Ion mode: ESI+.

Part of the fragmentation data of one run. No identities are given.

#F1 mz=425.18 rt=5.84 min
Mass: 329.1376 407.1705 389.1552 390.1588 408.1693 109.0647 375.1447 283.1322 347.1500 301.1429 343.1533 135.0802 269.1163 119.0854
Relative: 100.0 79.6 78.5 78.3 68.5 66.4 65.1 63.6 63.4 61.8 61.0 61.0 60.4 60.2

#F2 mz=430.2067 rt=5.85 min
Mass: 395.1693 377.1590 363.1437 317.1377 335.1483 381.1588 303.1218 349.1645 395.1306 331.1535 335.1111 349.1266 367.1362 257.1169
Relative: 100.0 71.9 70.8 62.4 60.3 59.6 49.6 48.9 48.0 47.4 47.2 45.8 45.1 45.0

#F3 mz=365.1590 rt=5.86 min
Mass: 365.1612 347.1487 301.1430 241.1218 287.1278 319.1537 333.1390 329.1375 259.1324 213.1269 157.1010 227.1064 255.1374 199.1115
Relative: 100.0 46.3 42.8 34.7 34.1 33.6 32.1 30.5 29.6 29.0 27.4 27.1 27.0 26.5

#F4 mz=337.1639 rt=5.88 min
Mass: 337.1666 319.1554 273.1483 259.1318 301.1427 291.1582 157.1011 171.1168 199.1116 189.0907 213.1277 161.0958 231.1008 159.1167
Relative: 100.0 80.5 79.2 59.5 58.8 55.8 53.2 51.4 50.0 48.9 48.8 48.0 48.0 47.4

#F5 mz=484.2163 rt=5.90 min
Mass: 449.1835 431.1667 417.1553 389.1624 325.1430 371.1487 403.1788 447.3468 343.1543 385.1640 329.1379 435.1691 467.1975 311.1270
Relative: 100.0 86.8 66.4 59.3 53.5 52.3 52.1 51.4 50.0 46.7 44.7 42.9 41.0 40.3

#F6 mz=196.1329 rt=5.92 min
Mass: 178.1225 196.1330 150.0911 164.0702 150.1275 122.0965 136.0755 105.0698 113.9634 107.0853 133.0648 164.1065 152.1070 108.0805
Relative: 100.0 86.8 10.0 9.7 3.0 2.8 2.8 2.6 2.5 2.4 2.3 1.9 1.8 1.4

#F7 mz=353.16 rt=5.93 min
Mass: 353.1574 335.1486 289.1427 275.1270 229.1219 215.1061 173.0957 257.1167 243.1376 317.1375 187.1114 247.1323 271.1322 307.1535
Relative: 100.0 84.1 64.8 63.4 60.6 60.5 53.3 52.3 51.4 49.9 48.7 47.9 46.9 46.4

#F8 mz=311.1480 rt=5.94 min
Mass: 233.1166 293.1374 311.1466 279.0121 219.1010 173.0961 191.1061 247.1317 205.1218 215.1065 201.0907 261.1113 275.1270 187.1115
Relative: 100.0 92.7 90.6 76.1 67.6 67.1 64.0 63.6 62.7 61.0 57.7 52.4 51.9 51.2

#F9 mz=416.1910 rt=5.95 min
Mass: 381.1527 349.1278 321.1323 367.1383 335.1484 303.1216 363.1433 353.1584 289.1064 275.1270 317.1377 243.1011 339.1438 399.1646
Relative: 100.0 85.7 77.5 77.5 67.2 65.5 64.3 57.3 56.8 53.1 48.7 48.4 46.1 45.4

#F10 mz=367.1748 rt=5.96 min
Mass: 367.1749 349.1639 303.1582 271.1324 289.1427 331.1530 215.1064 229.1220 243.1377 173.0956 201.0905 157.1009 257.1164 201.1272
Relative: 100.0 81.0 80.0 67.0 66.6 66.0 58.8 58.0 57.6 54.5 49.1 47.6 47.6 44.8

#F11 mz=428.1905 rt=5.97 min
Mass: 393.1528 333.1321 315.1217 361.1273 379.1383 375.1429 411.1614 347.1479 365.1589 287.1271 351.1429 393.1924 375.1803 273.1117
Relative: 100.0 63.0 55.8 55.7 54.7 54.2 53.6 51.9 51.1 42.7 40.5 39.4 38.7 34.1

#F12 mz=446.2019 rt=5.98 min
Mass: 379.1373 411.1641 333.1325 351.1430 365.1597 319.1170 393.1508 397.1490 361.1273 305.1379 273.1114 291.1224 347.1478 109.0643
Relative: 100.0 91.7 90.3 86.1 70.0 62.1 61.8 57.3 52.7 49.6 49.0 48.7 47.3 47.1

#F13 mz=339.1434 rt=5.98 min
Mass: 339.1408 215.1066 201.0905 321.1325 261.1102 233.1163 86.0599 173.0958 321.1693 219.1012 279.1233 145.1011 191.1060 159.0803
Relative: 100.0 44.0 41.7 41.1 41.1 38.4 36.8 35.1 33.3 32.9 31.6 31.3 29.3 28.8

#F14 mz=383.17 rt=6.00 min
Mass: 305.1378 287.1270 259.1321 333.1329 245.1168 347.1483 203.1060 365.1596 319.1538 227.1066 185.0960 231.1005 241.1227 119.0854
Relative: 100.0 87.3 78.4 73.7 68.5 63.7 60.6 60.4 59.3 59.1 58.6 57.6 56.8 55.5

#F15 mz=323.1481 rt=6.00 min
Mass: 323.1481 305.1378 245.1163 259.1323 203.1063 217.1218 145.1008 157.1009 199.1113 189.0908 287.1272 231.1372 291.1252 277.1434
Relative: 100.0 66.7 50.9 50.8 44.9 42.6 38.6 37.9 37.4 36.6 36.6 35.5 35.4 35.3

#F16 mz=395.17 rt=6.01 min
Mass: 395.1698 377.1595 317.1379 271.1326 299.1269 229.1218 359.1476 363.1465 331.1531 313.1424 243.1377 211.1117 157.1012 173.0957
Relative: 100.0 45.7 42.7 40.4 38.1 35.5 35.4 33.6 33.5 30.9 28.2 28.1 27.7 27.2

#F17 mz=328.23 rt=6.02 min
Mass: 328.2264 229.1822 214.1587 293.1374 311.1479 279.1220 275.1268 233.1168 261.1115 247.1318 265.1427 215.1062 251.1263 296.2208
Relative: 100.0 86.6 19.4 7.0 6.5 3.8 3.4 3.3 3.3 2.9 2.8 2.5 2.0 1.8

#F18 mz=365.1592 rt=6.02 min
Mass: 365.1593 347.1489 287.1275 301.1431 319.1536 241.1211 333.1391 227.1063 171.1165 329.1375 199.1116 157.1008 329.1743 259.1321
Relative: 100.0 61.7 42.4 41.8 40.3 37.0 36.2 32.5 32.1 31.3 31.2 30.5 29.2 27.3

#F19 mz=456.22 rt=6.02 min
Mass: 421.1378 403.1811 421.1976 361.1266 389.1638 375.1823 393.1489 375.1420 357.1697 361.1661 343.1499 315.1220 343.1200 403.1358
Relative: 100.0 76.2 72.1 68.3 62.6 58.5 56.9 56.1 55.2 55.1 54.4 53.2 53.2 52.4

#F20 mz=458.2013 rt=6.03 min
Mass: 423.1602 391.1353 405.1480 345.1326 363.1433 409.1445 317.1377 285.1114 377.1606 133.0859 373.1246 89.0596 349.1280 303.1216
Relative: 100.0 88.4 75.1 73.4 72.0 68.6 57.1 53.7 52.6 51.3 49.5 48.6 46.0 45.8

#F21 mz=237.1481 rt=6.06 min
Mass: 237.1481 159.1166 181.0857 163.0751 219.1375 177.1269 177.0906 135.0802 121.0646 149.0960 131.0854 137.0595 109.0646 93.0697
Relative: 100.0 29.1 14.6 12.6 11.5 10.3 9.8 9.1 7.4 7.1 7.0 6.4 6.1 6.1

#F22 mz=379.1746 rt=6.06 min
Mass: 379.1757 361.1648 315.1585 255.1371 301.1426 343.1538 283.1324 241.1221 227.1071 297.1479 333.1690 171.1167 269.1528 173.0959
Relative: 100.0 66.2 59.2 43.5 42.3 42.0 40.5 38.3 37.0 33.8 33.8 33.3 29.7 29.7

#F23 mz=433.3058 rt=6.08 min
Mass: 433.3065 164.1068 415.2962 98.0599 397.2856 415.1729 109.0646 107.0853 176.1064 95.0490 81.0700 93.0698 369.1713 105.0698
Relative: 100.0 25.6 16.1 6.6 5.2 4.2 4.1 3.9 3.6 3.6 3.4 3.4 3.4 3.3

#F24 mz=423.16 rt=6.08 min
Mass: 423.1596 281.1511 405.1461 299.1275 285.1118 327.1216 345.1341 229.1212 405.2008 267.1364 173.0958 241.1226 391.1368 359.1498
Relative: 100.0 32.9 31.2 30.2 29.3 28.7 28.5 28.4 27.9 27.8 26.6 25.8 25.7 25.1

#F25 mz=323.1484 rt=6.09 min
Mass: 323.1469 305.1375 245.1166 217.1215 277.1431 259.1319 203.1062 231.1371 199.1114 263.1279 157.1010 305.1742 231.0995 185.0956
Relative: 100.0 35.1 32.0 24.3 24.0 23.4 22.7 21.4 21.0 19.9 19.6 19.3 17.8 17.8

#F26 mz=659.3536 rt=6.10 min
Mass: 659.3542 176.1067 585.3525 206.1173 177.1143 135.0681 234.1136 109.0649 151.0760 525.9290 95.0852 119.0854 171.1176 111.0437
Relative: 100.0 38.1 23.6 12.5 9.1 1.5 1.3 1.2 1.1 1.1 1.1 1.1 1.1 1.0

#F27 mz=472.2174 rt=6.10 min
Mass: 405.1552 437.1848 359.1483 391.1791 377.1606 419.1688 423.1664 299.1269 345.1328 387.1418 313.1426 327.1220 373.1663 341.1382
Relative: 100.0 95.4 88.8 81.2 77.7 69.8 62.1 55.5 53.9 53.8 51.4 50.5 50.2 49.6

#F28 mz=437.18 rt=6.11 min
Mass: 437.1825 419.1659 359.1484 341.1383 373.1652 109.0647 173.0959 401.1522 253.1229 327.1234 355.1529 405.1577 121.0646 229.1218
Relative: 100.0 37.2 34.0 32.5 30.4 30.0 26.6 26.5 25.4 25.0 24.8 24.1 22.7 22.3

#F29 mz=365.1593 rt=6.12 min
Mass: 365.1591 347.1488 301.1428 287.1271 333.1386 241.1216 157.1010 305.1387 347.1855 171.1163 319.1534 199.1110 259.1320 273.1479
Relative: 100.0 49.9 42.7 41.8 39.8 38.7 37.4 34.9 32.9 32.4 32.3 32.0 32.0 30.7

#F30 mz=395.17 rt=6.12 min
Mass: 395.1690 377.1597 317.1377 299.1271 359.1483 271.1323 229.1217 257.1169 331.1588 297.1842 363.1502 285.1477 243.1375 215.1064
Relative: 100.0 46.1 40.4 37.5 34.0 32.3 32.1 31.6 31.1 30.8 30.5 28.5 27.6 26.5

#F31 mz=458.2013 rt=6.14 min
Mass: 423.1609 363.1433 345.1323 405.1486 391.1339 409.1466 377.1585 317.1375 331.1164 285.1116 303.1217 359.1479 447.3477 257.1173
Relative: 100.0 81.9 67.4 66.4 64.0 59.9 57.2 54.2 51.7 50.5 48.9 47.9 45.1 43.1

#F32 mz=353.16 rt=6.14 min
Mass: 353.1582 335.1479 173.0959 275.1274 215.1069 289.1429 303.1217 257.1167 187.1114 229.1218 247.1325 317.1373 307.1535 321.1339
Relative: 100.0 66.3 58.9 58.4 58.2 55.2 51.6 49.0 48.1 47.9 41.6 40.8 40.5 39.0

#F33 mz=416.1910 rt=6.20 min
Mass: 186.1273 226.1587 160.1117 188.1428 212.1430 381.1519 398.3053 349.1279 215.1662 321.1326 367.1383 380.2946 184.1112 303.1219
Relative: 100.0 42.8 20.5 12.3 11.2 11.0 9.8 9.0 8.5 8.4 8.1 7.7 7.6 7.3

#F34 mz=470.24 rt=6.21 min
Mass: 435.1539 357.1324 403.1310 375.1420 389.1563 453.1696 417.1907 435.2045 329.1373 417.1420 421.1443 315.1211 407.1681 269.1165
Relative: 100.0 72.9 72.4 71.9 70.2 68.8 65.6 63.2 62.1 61.7 59.6 52.2 52.0 50.3

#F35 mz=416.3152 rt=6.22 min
Mass: 416.3189 186.1273 226.1587 321.1327 349.1271 381.1528 367.1378 303.1218 215.1665 335.1477 353.1587 289.1065 261.1112 212.1429
Relative: 100.0 26.4 11.8 8.3 7.5 7.5 7.3 6.5 6.1 5.8 5.4 4.8 4.7 4.7

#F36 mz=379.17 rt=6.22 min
Mass: 379.1749 361.1657 361.2453 301.1428 343.1539 315.1591 143.1177 255.1379 283.1328 333.1693 347.1544 297.1476 241.1220 329.1387
Relative: 100.0 62.2 55.7 51.8 48.3 47.4 42.9 39.8 38.2 36.2 35.6 34.3 33.3 32.2

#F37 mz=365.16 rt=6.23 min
Mass: 365.1581 347.1483 135.0801 287.1277 329.1743 319.1534 301.1434 199.1113 171.1165 157.1009 241.1221 255.1373 333.1378 107.0854
Relative: 100.0 46.0 41.7 40.7 39.9 37.7 36.7 35.4 34.3 33.2 33.0 31.5 30.0 29.2

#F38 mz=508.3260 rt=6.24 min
Mass: 508.3269 110.0963 490.3157 472.3053 434.3256 416.3157 93.0697 81.0699 82.0652 81.0336 454.2932 91.0540 105.0696 135.0803
Relative: 100.0 65.1 57.6 15.7 11.2 5.2 4.4 2.9 2.3 2.1 1.9 1.7 1.7 1.7

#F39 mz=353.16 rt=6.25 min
Mass: 353.1585 275.1275 335.1485 229.1219 289.1431 215.1065 187.1113 303.1221 257.1167 175.1115 307.1536 247.1321 173.0960 243.1016
Relative: 100.0 67.6 62.1 61.8 58.6 56.2 53.0 52.7 51.1 50.8 49.4 49.0 48.3 46.7

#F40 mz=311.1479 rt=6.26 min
Mass: 265.1428 233.1169 205.1220 311.1472 215.1066 187.1113 191.1064 121.0646 261.1113 83.0491 173.0960 247.1318 251.1271 97.0647
Relative: 100.0 87.3 49.2 37.8 26.9 23.5 20.9 20.5 17.2 15.5 14.8 14.5 14.5 13.0

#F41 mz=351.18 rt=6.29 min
Mass: 351.1800 333.1693 287.1635 273.1121 273.1482 315.1582 231.1003 305.1374 173.0958 245.1165 157.1008 171.1166 203.1063 185.0958
Relative: 100.0 66.6 58.1 49.0 49.0 46.1 44.8 43.4 41.8 41.3 41.0 40.9 40.6 40.4

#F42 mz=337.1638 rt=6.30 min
Mass: 337.1642 319.1534 273.1479 259.1324 301.1427 231.1014 217.1220 291.1584 231.1370 213.1271 161.0960 171.1165 203.1057 217.0859
Relative: 100.0 73.0 53.0 47.0 45.1 43.1 42.2 41.0 39.4 37.9 36.9 35.4 35.1 35.1

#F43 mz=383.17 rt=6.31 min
Mass: 383.1683 319.1538 305.1372 287.1271 245.1162 351.1434 273.1118 365.1557 173.0957 227.1067 203.1065 231.1012 301.1425 259.1314
Relative: 100.0 98.7 98.5 86.5 79.6 76.9 74.9 74.8 74.1 73.6 72.3 72.0 68.6 66.1

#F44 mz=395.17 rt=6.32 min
Mass: 395.1700 377.1567 299.1271 271.1323 229.1218 317.1378 257.1167 359.1479 331.1534 285.1482 173.0958 345.1331 243.1371 171.1164
Relative: 100.0 57.2 51.1 50.1 48.6 48.3 44.2 40.6 40.2 40.2 39.9 38.9 38.7 35.8

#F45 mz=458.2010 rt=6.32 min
Mass: 423.1592 409.1449 363.1432 391.1346 345.1322 377.1594 331.1166 303.1221 271.1309 405.1464 271.0980 299.1265 405.1991 285.1114
Relative: 100.0 97.2 95.8 94.1 64.1 63.0 60.0 57.3 48.3 47.7 47.0 46.9 46.5 45.5

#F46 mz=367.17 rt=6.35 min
Mass: 349.1642 367.1742 303.1582 289.1428 331.1532 271.1324 243.1378 229.1214 201.0907 173.0960 215.1065 285.1477 157.1006 187.1114
Relative: 100.0 95.5 82.2 78.9 75.9 69.9 69.3 66.6 66.6 60.5 58.2 57.2 55.0 54.0

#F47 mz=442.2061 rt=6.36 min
Mass: 407.1689 347.1485 329.1373 375.1431 393.1554 389.1552 361.1638 425.1826 379.1764 283.1322 301.1421 315.1218 287.1270 135.0802
Relative: 100.0 97.2 84.6 84.4 79.0 70.1 60.9 56.9 56.5 56.4 54.6 48.2 47.5 44.2

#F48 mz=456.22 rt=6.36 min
Mass: 421.1917 343.1537 403.1741 389.1625 361.1642 361.1281 407.1785 375.1827 421.1431 447.3487 315.1584 371.1481 407.1313 357.1696
Relative: 100.0 61.6 61.6 61.3 58.0 54.5 52.4 51.3 48.6 45.8 44.6 43.6 43.2 41.5

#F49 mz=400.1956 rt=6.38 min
Mass: 365.1588 351.1434 305.1375 333.1325 319.1534 337.1639 287.1272 347.1479 383.1704 259.1324 273.1118 245.1169 323.1482 315.1217
Relative: 100.0 69.1 59.6 56.5 55.5 53.3 51.3 47.9 46.9 39.4 36.3 32.8 31.9 31.0

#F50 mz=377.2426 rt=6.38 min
Mass: 377.2436 359.2319 327.2054 175.1234 359.1479 345.2163 83.0603 109.0758 331.1532 271.1326 119.0855 299.1271 145.1008 359.1862
Relative: 100.0 45.7 14.7 6.8 5.6 5.4 5.2 5.1 4.6 4.4 4.4 4.2 4.2 4.1

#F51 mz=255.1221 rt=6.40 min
Mass: 195.1012 181.0856 135.0801 163.0751 177.0907 209.1167 223.0960 121.0645 149.0959 255.1199 159.0801 237.1114 107.0853 131.0854
Relative: 100.0 63.6 43.4 11.5 11.1 9.2 6.9 6.1 5.8 5.7 4.5 4.2 4.2 3.8

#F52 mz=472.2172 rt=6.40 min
Mass: 437.1814 405.1542 359.1479 345.1325 419.1620 377.1606 299.1273 423.1669 317.1374 387.1406 331.1531 447.3466 363.1443 327.1215
Relative: 100.0 96.2 90.9 82.7 70.1 68.3 64.7 61.8 61.2 60.5 59.6 56.9 52.6 51.5

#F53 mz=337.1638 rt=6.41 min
Mass: 337.1647 319.1532 273.1480 259.1322 301.1423 231.1374 291.1583 199.1111 277.1421 231.1010 145.1011 217.1216 189.0906 175.1111
Relative: 100.0 71.7 61.1 58.1 51.2 51.0 39.2 39.0 38.9 37.5 37.4 37.0 35.9 33.3

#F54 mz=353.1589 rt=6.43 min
Mass: 353.1576 275.1272 215.1065 335.1484 229.1220 289.1428 173.0961 233.1168 187.1115 159.1168 303.1214 243.1007 201.0907 257.1169
Relative: 100.0 65.5 57.4 56.0 53.9 51.5 48.8 45.8 45.7 45.3 44.9 43.7 43.2 42.3

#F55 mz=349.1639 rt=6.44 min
Mass: 349.1649 331.1535 303.1585 271.1321 285.1475 243.1373 229.1217 225.1276 119.0853 313.1422 157.1009 257.1521 331.1904 161.0961
Relative: 100.0 52.9 52.7 41.4 41.2 36.6 33.8 31.8 30.1 29.5 28.5 28.3 28.1 28.0

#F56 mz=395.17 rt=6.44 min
Mass: 395.1681 377.1553 317.1381 271.1325 331.1535 299.1273 345.1333 257.1165 215.1064 229.1216 157.1012 243.1367 199.1115 285.1443
Relative: 100.0 50.3 44.8 41.0 40.4 37.3 36.4 32.5 31.6 31.6 31.1 31.1 30.7 29.8

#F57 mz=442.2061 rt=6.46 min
Mass: 407.1694 424.1801 347.1485 375.1434 329.1375 393.1554 389.1545 315.1215 379.1744 301.1423 425.1800 410.2248 361.1638 269.1167
Relative: 100.0 76.5 73.6 68.6 63.4 63.1 58.7 52.8 51.9 47.1 47.1 46.5 43.0 42.7

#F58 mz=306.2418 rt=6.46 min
Mass: 306.2417 163.1478 95.0853 109.1010 170.1172 81.0699 102.0547 107.0853 123.1166 264.2314 121.1009 246.2212 135.1165 274.2155
Relative: 100.0 14.2 13.2 12.6 7.4 7.4 7.1 6.5 6.3 5.7 5.5 4.7 4.5 4.1

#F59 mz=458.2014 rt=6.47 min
Mass: 423.1595 391.1325 409.1438 363.1419 345.1325 331.1171 303.1221 285.1115 317.1378 345.1700 359.1482 391.1761 381.1523 447.3466
Relative: 100.0 99.9 90.2 77.3 76.7 66.8 57.6 56.0 53.6 53.6 52.0 50.7 49.7 49.3

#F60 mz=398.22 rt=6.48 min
Mass: 363.1798 345.1691 317.1743 363.1420 381.1524 381.1914 261.1116 349.1273 299.1634 303.1218 317.1374 335.1479 331.1165 271.1684
Relative: 100.0 91.2 75.9 46.0 44.9 35.9 34.2 33.9 30.9 29.8 28.2 27.6 25.7 23.9

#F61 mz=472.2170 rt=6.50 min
Mass: 405.1532 437.1810 359.1484 423.1664 331.1531 377.1607 419.1629 391.1775 345.1330 299.1272 327.1218 271.1319 109.0647 317.1378
Relative: 100.0 95.2 80.1 75.8 67.4 66.8 62.4 62.1 61.1 58.5 54.7 52.4 47.8 47.5

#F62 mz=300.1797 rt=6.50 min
Mass: 283.1534 155.1065 265.1429 223.1327 225.1120 181.0858 113.0959 113.0596 181.1218 207.1012 107.0855 205.1221 97.0647 247.1326
Relative: 100.0 52.9 38.5 35.8 25.0 22.0 14.3 9.7 9.6 8.7 8.5 8.0 7.6 6.7

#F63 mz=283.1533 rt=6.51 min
Mass: 181.0858 223.1328 265.1429 107.0855 113.0595 205.1221 125.0959 225.1117 181.1217 163.0752 283.1537 155.1064 191.0700 163.1116
Relative: 100.0 87.8 70.2 54.2 50.9 50.1 47.3 42.6 40.1 39.8 39.6 37.7 36.6 36.2

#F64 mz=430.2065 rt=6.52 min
Mass: 395.1709 317.1382 363.1431 381.1564 335.1482 349.1643 377.1586 303.1217 331.1167 345.1325 257.1171 321.1329 275.1273 285.1117
Relative: 100.0 97.8 97.8 87.0 86.6 69.7 69.1 67.7 64.8 63.9 60.6 59.0 56.3 54.2

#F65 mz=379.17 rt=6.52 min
Mass: 379.1747 361.1622 315.1587 301.1427 283.1325 255.1371 343.1535 241.1225 273.1483 157.1010 333.1696 213.1271 259.1325 227.1063
Relative: 100.0 56.2 51.0 46.4 43.9 43.6 40.7 37.7 34.4 33.3 33.3 32.6 32.5 31.6

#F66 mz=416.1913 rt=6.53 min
Mass: 367.1378 381.1529 321.1327 349.1275 261.1118 303.1217 289.1065 307.1173 381.1917 349.1648 243.1022 275.1273 363.1813 233.1170
Relative: 100.0 97.9 84.1 79.6 73.3 69.3 68.0 59.1 58.7 57.2 55.9 50.6 49.5 49.3

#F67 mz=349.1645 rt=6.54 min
Mass: 349.1641 331.1540 303.1584 285.1483 271.1325 317.0976 257.1531 243.1364 229.1219 313.1425 211.1122 215.1064 317.1431 331.1899
Relative: 100.0 58.1 38.8 38.6 36.4 35.4 31.9 31.5 27.7 26.8 26.5 25.2 24.7 24.7

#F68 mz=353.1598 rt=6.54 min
Mass: 353.1596 335.1486 275.1274 317.1374 229.1223 215.1064 173.0960 289.1443 257.1172 335.1867 187.1115 233.1165 119.0855 307.1549
Relative: 100.0 60.1 59.0 51.0 49.2 46.7 45.1 44.0 39.1 37.2 37.2 37.1 34.5 33.9

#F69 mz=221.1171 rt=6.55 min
Mass: 161.0960 203.1064 165.0545 221.1165 85.0284 137.0960 163.0752 175.1116 161.0598 133.1010 189.0542 83.0492 147.0803 119.0855
Relative: 100.0 52.9 43.6 38.5 31.3 22.7 14.5 14.1 13.7 13.7 13.2 12.6 11.1 10.0

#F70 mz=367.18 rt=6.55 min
Mass: 349.1678 303.1585 243.1374 367.1761 229.1220 271.1325 317.1382 289.1426 215.1069 119.0855 331.1531 201.0905 335.1500 321.1695
Relative: 100.0 97.8 95.0 91.6 85.5 80.8 73.6 72.6 70.3 65.3 63.8 61.5 56.5 55.1

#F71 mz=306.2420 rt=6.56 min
Mass: 306.2419 163.1479 95.0854 109.1010 170.1173 102.0548 81.0699 107.0853 123.1166 264.2315 246.2212 121.1010 181.1584 135.1166
Relative: 100.0 15.3 13.6 13.5 8.1 8.0 7.9 7.1 6.9 6.0 5.4 5.4 5.0 4.9

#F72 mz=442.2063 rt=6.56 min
Mass: 407.1675 393.1554 375.1432 329.1373 347.1484 361.1640 389.1532 379.1745 287.1273 301.1425 365.1593 389.2037 269.1170 425.1780
Relative: 100.0 91.4 88.5 81.4 81.3 75.1 59.6 55.5 55.1 53.5 53.1 46.6 44.6 44.2

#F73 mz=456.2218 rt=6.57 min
Mass: 421.1923 403.1733 361.1660 371.1482 329.1375 343.1541 389.1623 361.1278 407.1228 283.1322 407.1783 375.1833 421.1445 315.1216
Relative: 100.0 97.6 93.3 87.0 81.8 81.5 79.2 77.1 71.1 68.1 66.5 66.1 65.2 60.4

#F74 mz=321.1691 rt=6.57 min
Mass: 321.1698 303.1587 161.0959 145.1009 257.1536 215.1066 275.1638 285.1484 243.1370 93.0698 171.1163 229.1219 261.1104 187.1116
Relative: 100.0 67.7 39.8 38.9 38.8 36.0 35.8 35.2 33.9 31.7 30.7 30.4 30.1 28.8

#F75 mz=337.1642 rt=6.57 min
Mass: 337.1635 319.1536 273.1483 259.1326 291.1586 217.1219 231.1375 301.1429 189.0904 171.1165 203.1059 213.1275 173.0956 145.1010
Relative: 100.0 78.0 60.8 46.0 42.8 41.7 40.4 38.4 34.8 33.6 33.5 33.5 32.3 32.2

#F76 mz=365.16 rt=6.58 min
Mass: 365.1579 347.1482 301.1429 287.1277 241.1218 347.1864 227.1064 213.1272 259.1313 245.1166 273.1486 305.1384 319.1536 329.1745
Relative: 100.0 45.6 39.9 39.7 39.0 36.4 35.5 34.2 32.4 32.1 31.8 31.3 31.1 30.5

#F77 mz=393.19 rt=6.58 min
Mass: 393.1914 375.1815 329.1746 315.1591 297.1481 157.1013 199.1113 315.1222 255.1379 241.1216 227.1066 357.1689 173.0957 269.1168
Relative: 100.0 93.8 79.0 65.0 62.2 59.8 58.8 58.1 57.1 56.9 56.9 56.2 54.4 53.2

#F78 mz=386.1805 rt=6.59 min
Mass: 351.1429 337.1273 291.1222 319.1170 305.1376 369.1533 351.1805 231.1012 323.1482 333.1688 277.1069 273.1117 309.1326 259.0960
Relative: 100.0 87.4 79.1 73.2 65.5 65.0 62.7 53.6 52.7 50.4 49.7 49.3 48.9 47.2

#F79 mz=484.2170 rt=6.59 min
Mass: 449.1788 389.1588 417.1491 371.1481 435.1656 403.1741 431.1584 447.3471 385.1645 311.1273 269.1193 431.2099 301.1427 467.1892
Relative: 100.0 82.4 73.8 65.2 63.8 61.0 56.1 55.3 45.2 44.6 40.5 39.4 37.2 37.0

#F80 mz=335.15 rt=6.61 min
Mass: 335.1478 317.1740 317.1377 229.1215 289.1426 257.1164 299.1634 114.0912 243.1370 215.1063 275.1277 271.1684 271.1328 131.1176
Relative: 100.0 46.3 37.2 34.8 31.8 31.2 29.8 29.0 28.6 27.7 26.5 26.3 26.1 25.7

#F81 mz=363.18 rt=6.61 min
Mass: 363.1801 345.1694 299.1632 285.1481 257.1528 327.1585 229.1215 239.1426 257.1173 215.1070 157.1010 303.1589 317.1744 197.0956
Relative: 100.0 76.3 50.0 49.6 42.2 38.7 37.4 36.3 35.2 33.6 33.4 33.0 31.8 31.0

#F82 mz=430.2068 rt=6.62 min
Mass: 363.1433 381.1564 335.1484 395.1690 317.1379 303.1222 377.1581 321.1330 367.1768 353.1585 257.1166 261.1119 349.1646 345.1326
Relative: 100.0 86.8 76.7 76.4 72.7 66.4 58.8 57.1 54.5 53.8 51.3 46.8 45.1 44.6

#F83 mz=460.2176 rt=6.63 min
Mass: 393.1535 411.1685 425.1835 347.1484 375.1429 287.1270 315.1220 333.1328 273.1116 109.0646 379.1805 319.1172 365.1630 245.1174
Relative: 100.0 77.0 72.5 70.5 62.6 61.8 61.2 57.2 56.2 49.8 49.1 47.4 47.2 46.9

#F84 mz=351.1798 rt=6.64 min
Mass: 351.1801 333.1699 315.1581 287.1636 245.1164 273.1476 185.0960 213.1273 199.1118 213.0914 231.1013 157.1011 255.1376 273.1118
Relative: 100.0 75.0 55.2 52.8 47.7 45.4 43.8 43.1 42.9 42.8 41.7 41.2 40.4 39.3

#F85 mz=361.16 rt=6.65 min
Mass: 361.1639 343.1537 315.1587 269.1534 297.1480 329.1403 343.1914 241.1223 255.1377 119.0853 301.1437 145.1013 109.0648 283.1324
Relative: 100.0 37.7 32.1 24.9 24.6 21.8 21.7 20.6 19.3 19.3 18.9 18.9 18.2 18.0

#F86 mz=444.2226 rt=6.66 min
Mass: 331.1536 377.1614 409.1918 395.1771 109.0646 299.1271 349.1628 317.1015 317.1383 395.1233 289.1066 349.1321 271.1312 409.1461
Relative: 100.0 89.6 89.2 80.9 78.9 71.7 69.5 69.2 68.7 66.0 62.5 61.4 58.2 57.7

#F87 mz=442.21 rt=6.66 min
Mass: 407.1660 375.1435 329.1380 393.1540 347.1493 361.1647 389.1541 301.1432 365.1592 425.1806 315.1225 379.1768 287.1278 333.1328
Relative: 100.0 77.3 71.1 71.1 69.1 61.8 53.8 51.8 50.6 47.7 47.2 46.8 45.4 42.6

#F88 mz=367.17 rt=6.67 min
Mass: 367.1744 289.1430 349.1645 243.1376 229.1221 271.1325 303.1585 187.1116 173.0961 215.1064 331.1531 201.0907 201.1277 317.1375
Relative: 100.0 80.1 79.9 72.9 63.8 60.7 59.5 58.9 56.5 56.4 55.1 54.9 54.5 52.5

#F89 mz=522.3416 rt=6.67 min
Mass: 522.3452 110.0963 504.3317 486.3207 448.3423 93.0700 109.0650 135.0807 163.0759 487.1963 169.1018 131.0858 119.0857 83.0493
Relative: 100.0 56.2 47.5 17.5 11.4 7.1 6.5 5.3 5.1 4.9 4.9 4.8 4.8 4.6

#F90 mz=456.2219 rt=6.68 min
Mass: 421.1914 403.1750 407.1758 343.1532 389.1612 361.1658 301.1425 361.1255 421.1451 375.1823 315.1579 329.1375 283.1326 347.1482
Relative: 100.0 93.1 89.7 89.0 79.5 69.2 67.4 64.3 63.8 63.1 62.2 61.6 58.4 58.2

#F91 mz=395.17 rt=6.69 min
Mass: 395.1686 363.1501 377.1569 299.1266 317.1378 257.1166 271.1325 303.1285 215.1064 229.1216 239.1068 243.1376 187.1118 345.1324
Relative: 100.0 72.2 42.0 40.9 40.6 38.6 36.6 35.9 35.0 34.8 29.9 29.2 29.0 28.0
